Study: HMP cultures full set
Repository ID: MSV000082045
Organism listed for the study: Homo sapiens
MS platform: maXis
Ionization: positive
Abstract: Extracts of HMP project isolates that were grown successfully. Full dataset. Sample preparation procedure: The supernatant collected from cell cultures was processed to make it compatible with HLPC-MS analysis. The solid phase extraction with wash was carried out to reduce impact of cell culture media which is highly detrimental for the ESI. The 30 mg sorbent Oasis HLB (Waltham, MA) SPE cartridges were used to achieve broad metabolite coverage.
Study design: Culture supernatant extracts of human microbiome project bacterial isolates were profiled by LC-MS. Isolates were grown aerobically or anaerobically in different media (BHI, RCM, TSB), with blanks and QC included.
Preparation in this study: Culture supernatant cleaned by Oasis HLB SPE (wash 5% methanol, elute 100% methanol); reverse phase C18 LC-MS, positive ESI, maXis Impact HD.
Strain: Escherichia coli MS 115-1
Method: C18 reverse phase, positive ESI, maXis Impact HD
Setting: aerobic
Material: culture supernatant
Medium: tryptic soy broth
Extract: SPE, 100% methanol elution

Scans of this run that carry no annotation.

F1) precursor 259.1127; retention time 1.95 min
<pre>
84.0715 (17)
86.0864 (3)
107.0387 (7)
110.0649 (6)
116.0644 (4)
129.0973 (10)
130.0846 (6)
132.0728 (4)
136.0735 (5)
146.0586 (4)
147.1080 (3)
168.1337 (5)
171.1252 (4)
195.0863 (3)
200.0311 (4)
231.1167 (3)
241.1514 (4)
259.1122 (100)
</pre>

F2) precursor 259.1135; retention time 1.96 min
<pre>
84.0354 (7)
84.0714 (14)
85.0569 (7)
96.0749 (2)
101.1017 (5)
110.0624 (4)
116.0554 (5)
129.0979 (26)
130.0431 (2)
130.0808 (14)
136.0684 (10)
147.1049 (3)
186.1225 (5)
193.0948 (3)
196.1178 (3)
253.1187 (3)
256.0379 (3)
259.1120 (100)
</pre>

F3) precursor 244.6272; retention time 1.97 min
<pre>
84.0357 (53)
86.0890 (37)
87.0901 (12)
115.0799 (8)
120.0731 (21)
130.0534 (9)
131.0395 (8)
141.0667 (7)
147.1082 (11)
149.0830 (7)
154.0618 (8)
181.0949 (12)
185.1263 (12)
197.1245 (100)
201.0123 (9)
217.1393 (8)
225.1226 (37)
228.0997 (7)
</pre>

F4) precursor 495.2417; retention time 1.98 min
<pre>
127.0814 (5)
136.0699 (6)
155.0709 (4)
213.0810 (4)
230.1101 (24)
259.1137 (100)
260.1164 (10)
374.1735 (5)
378.7072 (3)
</pre>

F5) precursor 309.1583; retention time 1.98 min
<pre>
84.0703 (36)
86.0878 (19)
115.0804 (15)
120.0723 (46)
147.1062 (26)
171.0531 (36)
188.1170 (17)
199.0451 (16)
205.0882 (14)
219.0148 (17)
227.0844 (73)
229.0835 (16)
239.1114 (17)
244.1613 (48)
263.1382 (17)
305.1075 (23)
307.1237 (18)
309.1577 (100)
</pre>

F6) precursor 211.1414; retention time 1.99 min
<pre>
84.0366 (4)
84.9586 (4)
86.0889 (5)
98.0584 (3)
110.0656 (5)
120.0706 (3)
137.0650 (4)
138.1189 (4)
146.0834 (3)
154.0668 (9)
156.9898 (4)
171.9432 (3)
175.0369 (4)
176.9762 (2)
183.1425 (10)
194.1056 (4)
211.1407 (100)
</pre>

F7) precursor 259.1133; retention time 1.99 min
<pre>
84.0644 (5)
86.0883 (7)
87.0905 (3)
107.0442 (5)
129.0975 (12)
148.1056 (3)
155.0822 (3)
155.1127 (3)
170.0569 (3)
173.1241 (2)
186.1618 (3)
207.0871 (3)
217.0842 (4)
233.1264 (5)
235.0343 (2)
235.1118 (4)
241.1181 (3)
259.1138 (100)
</pre>

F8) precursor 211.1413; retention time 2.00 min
<pre>
83.0549 (6)
86.0867 (7)
99.0567 (6)
109.0446 (6)
114.0847 (10)
116.0638 (8)
125.9732 (5)
138.1205 (17)
142.0602 (7)
143.9900 (12)
154.0716 (15)
174.1217 (6)
179.0419 (10)
181.9340 (7)
183.1386 (9)
187.0168 (7)
194.0986 (7)
211.1392 (100)
</pre>

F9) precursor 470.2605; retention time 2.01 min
<pre>
123.0837 (6)
139.0788 (5)
147.0710 (12)
153.1324 (6)
181.1295 (21)
182.1308 (4)
199.0879 (4)
209.1264 (8)
227.0789 (7)
244.1279 (100)
245.1274 (9)
259.1136 (8)
452.2384 (4)
453.2606 (3)
</pre>

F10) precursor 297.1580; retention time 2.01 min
<pre>
84.0743 (15)
103.0486 (13)
110.0674 (8)
120.0736 (100)
121.0773 (18)
129.0971 (9)
136.0695 (18)
141.0964 (7)
147.1085 (33)
158.0533 (7)
158.0896 (7)
175.0939 (8)
203.0775 (8)
226.1517 (13)
229.1543 (16)
244.1639 (44)
251.1217 (17)
253.1116 (7)
</pre>

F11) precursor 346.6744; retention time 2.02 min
<pre>
84.0371 (17)
84.0721 (30)
124.0346 (100)
129.0921 (16)
130.0352 (17)
136.0706 (61)
137.0723 (31)
147.0752 (20)
188.0351 (70)
192.0971 (20)
193.0960 (19)
210.1237 (21)
226.1213 (19)
244.1268 (40)
244.1621 (48)
245.1227 (33)
285.7969 (16)
314.6735 (36)
</pre>

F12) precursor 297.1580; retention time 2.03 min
<pre>
84.0713 (15)
86.0888 (18)
95.0434 (7)
103.0476 (17)
104.0451 (10)
110.0649 (9)
120.0743 (100)
121.0728 (7)
130.0625 (9)
136.0700 (6)
158.0649 (6)
158.0917 (7)
169.0908 (6)
203.1173 (20)
217.1245 (6)
229.1504 (11)
244.1625 (38)
251.1215 (18)
</pre>

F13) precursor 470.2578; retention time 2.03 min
<pre>
82.0561 (6)
123.0863 (13)
129.0646 (3)
130.0428 (8)
139.0814 (6)
147.0715 (9)
151.0821 (7)
153.1328 (6)
171.0915 (3)
181.1297 (29)
199.0851 (11)
209.1266 (11)
211.1167 (4)
227.0823 (10)
244.1268 (100)
245.1304 (12)
259.1185 (5)
452.2411 (7)
</pre>

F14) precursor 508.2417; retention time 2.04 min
<pre>
120.0740 (13)
141.0969 (22)
157.0911 (10)
169.0929 (37)
185.0883 (7)
207.1121 (11)
235.1026 (19)
238.1143 (6)
253.1192 (6)
256.1286 (24)
314.1740 (7)
375.2017 (25)
385.1892 (11)
403.1942 (21)
437.2039 (27)
438.2061 (6)
490.2314 (10)
508.2428 (100)
</pre>

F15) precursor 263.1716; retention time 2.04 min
<pre>
84.0718 (19)
86.0877 (50)
93.0654 (8)
116.0625 (78)
117.0657 (10)
120.0761 (100)
121.0755 (23)
136.0692 (28)
145.0738 (7)
157.1294 (67)
158.1309 (14)
171.1075 (14)
192.1010 (10)
213.0945 (7)
232.1351 (7)
244.1639 (28)
255.0932 (9)
257.1691 (9)
</pre>

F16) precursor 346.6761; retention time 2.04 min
<pre>
84.0333 (13)
84.0707 (27)
86.0884 (21)
110.0646 (20)
113.0631 (22)
120.0753 (13)
124.0335 (100)
129.0971 (47)
136.0690 (24)
188.0334 (51)
192.0967 (15)
193.0882 (15)
217.1340 (29)
244.1264 (27)
244.1642 (86)
309.1642 (15)
314.6783 (17)
315.1801 (13)
</pre>

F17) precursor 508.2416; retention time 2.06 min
<pre>
120.0738 (26)
141.0950 (31)
157.0939 (12)
162.0885 (8)
167.0736 (15)
169.0940 (36)
185.0864 (12)
207.1097 (29)
235.1061 (18)
238.1162 (7)
253.1157 (21)
256.1270 (37)
322.1335 (13)
375.2061 (13)
385.1883 (15)
403.1992 (28)
437.2011 (39)
508.2431 (100)
</pre>

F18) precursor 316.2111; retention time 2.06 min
<pre>
81.0608 (6)
84.0724 (11)
86.0903 (6)
102.0456 (7)
102.0842 (100)
103.0819 (5)
115.0306 (7)
120.0736 (8)
123.1099 (25)
130.0445 (5)
136.0707 (5)
142.0841 (4)
148.0522 (5)
184.1469 (4)
184.1657 (5)
244.1591 (4)
245.1227 (5)
316.2105 (92)
</pre>

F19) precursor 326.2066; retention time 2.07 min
<pre>
86.0879 (23)
116.0632 (65)
117.0673 (5)
183.1458 (100)
184.1480 (14)
185.1611 (40)
211.1411 (97)
212.1436 (11)
213.1584 (15)
229.1541 (21)
230.1565 (4)
244.1578 (3)
326.2088 (17)
</pre>

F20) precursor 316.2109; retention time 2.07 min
<pre>
81.0612 (15)
84.0724 (25)
86.0895 (9)
102.0837 (100)
103.0875 (6)
104.0470 (7)
110.0648 (10)
116.0657 (7)
123.1107 (25)
128.0969 (5)
129.0941 (7)
130.0559 (6)
136.0679 (6)
142.0822 (5)
155.0823 (5)
173.1237 (9)
244.1604 (6)
316.2106 (98)
</pre>

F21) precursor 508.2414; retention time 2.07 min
<pre>
120.0743 (22)
141.0971 (24)
157.0917 (11)
169.0935 (32)
185.0898 (9)
207.1124 (19)
235.1040 (14)
238.1184 (7)
253.1167 (11)
256.1273 (29)
322.1400 (8)
375.2018 (16)
385.1882 (18)
403.1975 (25)
404.2013 (10)
437.2050 (36)
490.2250 (9)
508.2412 (100)
</pre>

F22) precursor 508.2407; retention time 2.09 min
<pre>
120.0744 (24)
141.0967 (24)
157.0924 (10)
169.0934 (39)
185.0908 (9)
207.1101 (26)
235.1027 (9)
238.1128 (8)
253.1144 (13)
256.1276 (20)
322.1387 (7)
375.2007 (13)
376.2079 (7)
385.1889 (20)
403.1955 (25)
437.2043 (36)
490.2297 (9)
508.2423 (100)
</pre>

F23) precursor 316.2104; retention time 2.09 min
<pre>
84.0345 (15)
84.0727 (35)
86.0892 (25)
101.0666 (15)
102.0844 (52)
104.0480 (17)
110.0632 (37)
120.0760 (22)
124.1140 (15)
129.0947 (17)
130.0463 (19)
136.0697 (17)
142.0800 (16)
148.0552 (26)
173.1262 (49)
244.1634 (30)
260.1498 (15)
316.2136 (100)
</pre>

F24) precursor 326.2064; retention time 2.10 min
<pre>
84.0719 (4)
86.0877 (22)
116.0644 (48)
129.0973 (5)
136.0721 (4)
183.1450 (100)
184.1475 (13)
185.1617 (20)
211.1416 (81)
212.1453 (9)
213.1564 (8)
229.1519 (17)
271.1707 (10)
326.2066 (11)
</pre>

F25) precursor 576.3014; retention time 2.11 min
<pre>
110.0644 (34)
120.0744 (17)
155.0874 (16)
213.1203 (10)
217.1169 (33)
235.1162 (25)
245.1263 (25)
266.1230 (24)
314.1709 (100)
315.1729 (14)
331.1601 (23)
363.1747 (12)
419.7211 (29)
420.2211 (10)
428.2139 (26)
468.2455 (14)
573.3171 (10)
576.2985 (53)
</pre>

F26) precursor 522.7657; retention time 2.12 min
<pre>
84.0723 (23)
86.0882 (72)
102.0476 (10)
129.0960 (23)
148.0541 (22)
185.0881 (13)
235.0898 (27)
240.1313 (10)
242.1477 (27)
332.1447 (100)
333.1483 (14)
356.1880 (18)
391.7242 (10)
405.7204 (10)
472.2416 (16)
513.7641 (10)
514.2609 (10)
522.7686 (18)
</pre>

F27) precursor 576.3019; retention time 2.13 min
<pre>
110.0642 (24)
120.0740 (10)
155.0875 (21)
217.1168 (36)
235.1157 (15)
245.1257 (14)
249.0963 (10)
266.1230 (28)
314.1702 (100)
315.1723 (17)
331.1604 (14)
363.1778 (13)
419.7198 (30)
420.2212 (14)
428.2147 (17)
468.2460 (14)
468.7466 (9)
576.2993 (56)
</pre>

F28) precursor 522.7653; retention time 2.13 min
<pre>
84.0365 (14)
84.0722 (22)
86.0879 (100)
102.0481 (20)
110.0674 (10)
129.0955 (25)
130.0584 (18)
131.1101 (16)
148.0560 (10)
185.0897 (11)
213.1196 (12)
229.1503 (9)
235.0941 (23)
240.1305 (16)
242.1500 (17)
332.1443 (66)
356.1875 (15)
472.2445 (17)
</pre>

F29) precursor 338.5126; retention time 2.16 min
<pre>
84.0722 (40)
104.0444 (11)
110.0642 (100)
120.0741 (19)
129.0959 (23)
130.0804 (17)
147.1072 (26)
155.0883 (10)
217.1295 (12)
226.1259 (21)
240.1236 (18)
244.1639 (98)
245.1259 (10)
245.1632 (12)
266.1595 (15)
274.1517 (12)
298.1536 (14)
312.1516 (21)
</pre>

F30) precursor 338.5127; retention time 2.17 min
<pre>
84.0723 (41)
104.0457 (13)
110.0643 (100)
120.0744 (20)
129.0964 (26)
130.0802 (15)
147.1077 (22)
184.1040 (8)
217.1302 (15)
226.1254 (26)
240.1257 (16)
244.1637 (99)
245.1286 (9)
245.1653 (13)
266.1596 (10)
274.1511 (12)
298.1545 (11)
312.1519 (16)
</pre>

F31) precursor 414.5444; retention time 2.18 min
<pre>
84.0724 (14)
110.0646 (38)
120.0744 (4)
129.0964 (10)
130.0811 (6)
147.1079 (9)
181.0926 (26)
229.0979 (8)
240.1240 (8)
244.1627 (29)
266.1591 (5)
312.1501 (6)
338.8469 (100)
339.1801 (31)
371.6888 (11)
377.1911 (5)
385.6858 (7)
391.2330 (6)
</pre>

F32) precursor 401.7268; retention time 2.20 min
<pre>
84.0358 (5)
84.0722 (44)
129.0968 (19)
130.0438 (12)
136.0704 (23)
147.0713 (32)
155.1133 (7)
181.1292 (9)
183.1449 (7)
200.1350 (6)
227.0999 (14)
233.1260 (6)
244.1274 (100)
245.1300 (9)
261.1220 (8)
281.1949 (8)
299.2069 (25)
396.2610 (9)
</pre>

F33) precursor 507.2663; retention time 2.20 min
<pre>
84.0727 (8)
110.0641 (46)
120.0752 (4)
129.0955 (14)
147.1071 (5)
155.0877 (3)
226.1528 (5)
244.1630 (31)
245.1653 (5)
266.1606 (8)
371.6891 (4)
377.1943 (5)
395.2047 (4)
420.2134 (3)
434.2127 (3)
434.7180 (3)
438.7367 (3)
507.2669 (100)
</pre>

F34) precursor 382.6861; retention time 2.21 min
<pre>
84.0358 (30)
84.0727 (18)
102.0473 (16)
110.0645 (47)
129.0963 (13)
147.1075 (20)
155.0882 (18)
167.0770 (39)
185.0871 (16)
195.0730 (31)
196.0565 (32)
217.1289 (19)
244.1633 (100)
259.0733 (30)
266.1228 (19)
315.1498 (15)
341.6812 (34)
363.1762 (26)
</pre>

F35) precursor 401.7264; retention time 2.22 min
<pre>
84.0356 (9)
84.0726 (42)
86.0875 (11)
91.0461 (9)
110.0653 (9)
119.0414 (9)
129.0968 (32)
130.0436 (15)
136.0704 (73)
147.0713 (30)
181.1306 (8)
183.1468 (7)
227.1003 (16)
244.1272 (100)
245.1291 (13)
261.1222 (10)
299.2052 (23)
396.2584 (8)
</pre>

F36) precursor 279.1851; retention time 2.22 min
<pre>
84.0366 (10)
84.0718 (43)
86.0875 (41)
110.0629 (7)
116.0637 (100)
117.0672 (5)
120.0739 (7)
129.0966 (84)
130.0990 (8)
139.0798 (6)
156.0682 (5)
177.0987 (5)
199.1547 (5)
208.1549 (7)
210.1594 (8)
212.1400 (7)
230.1469 (27)
253.1264 (5)
</pre>

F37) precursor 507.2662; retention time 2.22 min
<pre>
84.0729 (15)
86.0874 (4)
110.0637 (45)
120.0742 (5)
129.0950 (18)
147.1075 (8)
155.0872 (5)
226.1512 (5)
240.1276 (3)
244.1251 (4)
244.1629 (23)
248.1459 (4)
266.1573 (6)
292.1695 (4)
312.1536 (4)
391.2339 (6)
434.2143 (4)
507.2655 (100)
</pre>

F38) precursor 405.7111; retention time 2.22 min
<pre>
84.0354 (6)
84.0723 (10)
91.0458 (14)
110.0646 (5)
119.0431 (11)
120.0740 (12)
129.0970 (21)
130.0450 (6)
136.0699 (100)
137.0732 (8)
147.0383 (11)
147.0715 (16)
181.0941 (9)
227.1001 (6)
244.1269 (39)
388.6846 (5)
391.1970 (6)
405.7121 (5)
</pre>

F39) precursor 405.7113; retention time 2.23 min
<pre>
86.0877 (6)
91.0461 (6)
119.0429 (6)
120.0747 (9)
129.0961 (12)
130.0440 (5)
136.0700 (100)
137.0737 (9)
147.0390 (12)
147.0711 (11)
181.0937 (13)
227.0984 (6)
244.1266 (42)
245.1283 (7)
292.1279 (6)
388.6864 (6)
391.1965 (9)
405.7104 (9)
</pre>

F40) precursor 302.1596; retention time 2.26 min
<pre>
84.0357 (70)
98.0528 (11)
101.0642 (10)
115.0797 (11)
130.0437 (73)
136.0696 (100)
137.0688 (11)
147.0708 (26)
169.1290 (47)
197.1255 (91)
198.1268 (12)
215.1247 (22)
227.0994 (41)
233.1264 (35)
244.1266 (77)
245.1315 (8)
261.1216 (25)
262.1247 (7)
</pre>

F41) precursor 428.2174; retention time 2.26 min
<pre>
84.0357 (17)
86.0884 (18)
101.0636 (23)
110.0644 (61)
155.0885 (15)
166.0569 (16)
183.1468 (16)
217.1153 (46)
241.1097 (13)
252.0786 (14)
266.1225 (18)
269.1053 (45)
296.1594 (19)
314.1700 (21)
363.1757 (13)
380.1716 (100)
380.6730 (31)
397.1665 (20)
</pre>

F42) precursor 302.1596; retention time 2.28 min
<pre>
84.0360 (78)
84.0723 (9)
101.0633 (9)
115.0797 (12)
130.0438 (76)
136.0699 (84)
137.0711 (8)
147.0708 (29)
169.0722 (8)
169.1290 (36)
197.1251 (100)
198.1269 (8)
215.1271 (17)
227.1009 (43)
233.1254 (38)
244.1262 (72)
245.1310 (12)
261.1220 (35)
</pre>

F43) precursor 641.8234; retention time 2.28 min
<pre>
110.0645 (11)
166.0554 (9)
217.1145 (32)
235.1180 (14)
252.0797 (6)
266.1223 (13)
269.1044 (29)
270.1073 (8)
314.1696 (100)
315.1745 (16)
363.1773 (9)
380.1733 (7)
397.1678 (18)
485.2419 (17)
485.7443 (10)
533.7690 (6)
534.2685 (9)
641.8223 (81)
</pre>

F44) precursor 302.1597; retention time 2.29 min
<pre>
84.0362 (72)
84.0729 (56)
86.0883 (68)
110.0635 (26)
120.0742 (20)
129.0947 (19)
130.0437 (51)
136.0692 (93)
137.0628 (22)
147.0717 (33)
169.0718 (29)
169.1282 (36)
197.1263 (100)
227.0979 (28)
233.1251 (36)
244.1271 (44)
244.1610 (39)
254.1275 (25)
</pre>

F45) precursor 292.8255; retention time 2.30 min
<pre>
84.0722 (100)
86.0890 (11)
101.0994 (8)
103.0469 (8)
104.0465 (13)
110.0650 (8)
120.0748 (81)
129.0959 (63)
130.0795 (20)
147.1076 (34)
181.1288 (16)
215.1192 (9)
217.1317 (16)
226.1526 (15)
240.1314 (34)
244.1621 (68)
245.1673 (15)
258.1445 (8)
</pre>

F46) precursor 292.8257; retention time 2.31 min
<pre>
84.0363 (16)
84.0722 (92)
86.0887 (25)
103.0462 (11)
110.0644 (39)
111.0654 (9)
118.0582 (9)
120.0739 (100)
121.0764 (10)
129.0964 (51)
130.0792 (16)
147.1073 (21)
156.0744 (16)
181.1362 (10)
217.1286 (11)
240.1302 (16)
244.1607 (64)
267.1102 (10)
</pre>

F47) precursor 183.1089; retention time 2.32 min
<pre>
86.0874 (7)
99.0462 (6)
112.0560 (4)
127.1171 (33)
128.1201 (3)
155.1128 (100)
156.1156 (8)
183.1087 (48)
</pre>

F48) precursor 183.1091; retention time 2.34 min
<pre>
86.0882 (12)
98.0878 (4)
99.0461 (4)
112.0568 (3)
127.1171 (30)
155.1130 (100)
156.1149 (9)
183.1091 (40)
</pre>

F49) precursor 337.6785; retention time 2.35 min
<pre>
84.0360 (7)
86.0883 (4)
110.0641 (4)
120.0731 (6)
129.0960 (3)
130.0440 (15)
136.0703 (10)
143.1125 (64)
144.1139 (5)
147.0712 (19)
171.1084 (20)
227.1003 (11)
233.1261 (17)
244.1267 (100)
245.1302 (10)
261.1211 (11)
268.1648 (3)
</pre>

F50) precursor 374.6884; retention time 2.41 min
<pre>
84.0359 (10)
84.0721 (9)
102.0475 (9)
104.0456 (11)
120.0741 (10)
129.0961 (9)
130.0799 (10)
147.1074 (16)
167.0770 (75)
185.0885 (37)
215.0821 (11)
217.1308 (18)
226.1515 (8)
233.0931 (41)
243.0799 (6)
244.1634 (100)
245.1474 (11)
245.1612 (11)
</pre>

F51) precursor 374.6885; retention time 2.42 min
<pre>
84.0360 (7)
84.0724 (7)
102.0475 (8)
104.0457 (9)
120.0743 (6)
129.0962 (7)
130.0806 (7)
147.1078 (13)
167.0771 (63)
168.0799 (5)
185.0886 (31)
215.0823 (12)
217.1308 (17)
226.1526 (9)
233.0932 (41)
243.0787 (5)
244.1636 (100)
245.1463 (14)
</pre>

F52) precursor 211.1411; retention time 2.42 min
<pre>
86.0880 (14)
87.0914 (1)
98.0523 (5)
114.0848 (3)
127.0799 (1)
138.1215 (6)
153.0609 (1)
154.0683 (11)
155.0732 (2)
155.1499 (4)
167.1505 (1)
183.1452 (10)
184.1491 (1)
194.1099 (1)
211.1412 (100)
</pre>

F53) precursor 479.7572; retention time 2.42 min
<pre>
120.0743 (15)
147.1076 (26)
167.0768 (65)
185.0878 (25)
211.1407 (65)
215.0811 (16)
217.1301 (21)
233.0935 (43)
243.0769 (16)
244.1627 (100)
245.1455 (19)
261.0881 (21)
340.1317 (12)
365.6830 (45)
366.1834 (21)
374.6883 (57)
375.1895 (25)
391.2340 (14)
</pre>

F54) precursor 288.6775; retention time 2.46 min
<pre>
83.0515 (4)
86.0878 (28)
95.0522 (3)
110.0642 (100)
111.0672 (6)
116.0640 (78)
117.0670 (5)
138.0602 (4)
161.1036 (4)
178.1299 (26)
223.1528 (42)
224.1549 (4)
251.1482 (46)
252.1504 (8)
</pre>

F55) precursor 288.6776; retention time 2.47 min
<pre>
83.0522 (3)
86.0881 (27)
110.0643 (100)
111.0668 (6)
116.0639 (82)
117.0667 (5)
138.0608 (4)
161.1039 (5)
178.1299 (28)
223.1531 (45)
224.1554 (6)
251.1482 (47)
252.1520 (9)
</pre>

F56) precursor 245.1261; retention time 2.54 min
<pre>
98.0514 (4)
103.0463 (2)
120.0742 (47)
121.0765 (3)
125.0641 (3)
126.0723 (2)
131.0415 (3)
137.0645 (2)
148.0679 (2)
153.0617 (6)
154.0686 (46)
155.0720 (4)
172.1079 (9)
217.1310 (11)
218.1333 (2)
245.1265 (100)
</pre>

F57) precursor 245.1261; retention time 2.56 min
<pre>
91.0492 (1)
98.0521 (2)
120.0745 (31)
121.0796 (3)
125.0663 (1)
126.0690 (2)
131.0440 (2)
148.0695 (2)
152.0536 (1)
153.0591 (4)
154.0690 (35)
155.0703 (2)
172.1047 (4)
189.1361 (2)
197.1233 (1)
217.1313 (10)
218.1360 (1)
245.1260 (100)
</pre>

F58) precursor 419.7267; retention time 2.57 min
<pre>
86.0878 (5)
120.0740 (8)
127.0806 (9)
133.0548 (6)
155.0765 (25)
183.1458 (13)
213.0842 (12)
217.1306 (20)
230.1110 (100)
231.1143 (9)
240.1679 (4)
245.1263 (12)
252.1323 (8)
337.2226 (31)
338.2255 (5)
365.2178 (28)
366.2206 (6)
399.2016 (11)
</pre>

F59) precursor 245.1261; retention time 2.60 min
<pre>
98.0521 (11)
103.0469 (3)
120.0743 (52)
121.0770 (4)
126.0719 (2)
137.0644 (2)
153.0600 (5)
154.0686 (36)
155.0719 (4)
172.1071 (5)
217.1306 (9)
245.1259 (100)
</pre>

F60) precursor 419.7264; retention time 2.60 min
<pre>
86.0877 (9)
116.0648 (6)
120.0750 (9)
127.0797 (9)
133.0548 (6)
155.0764 (26)
183.1449 (14)
213.0831 (16)
217.1313 (23)
230.1110 (100)
231.1120 (11)
245.1267 (14)
252.1329 (11)
337.2229 (30)
338.2269 (8)
365.2176 (30)
366.2209 (8)
399.2025 (13)
</pre>
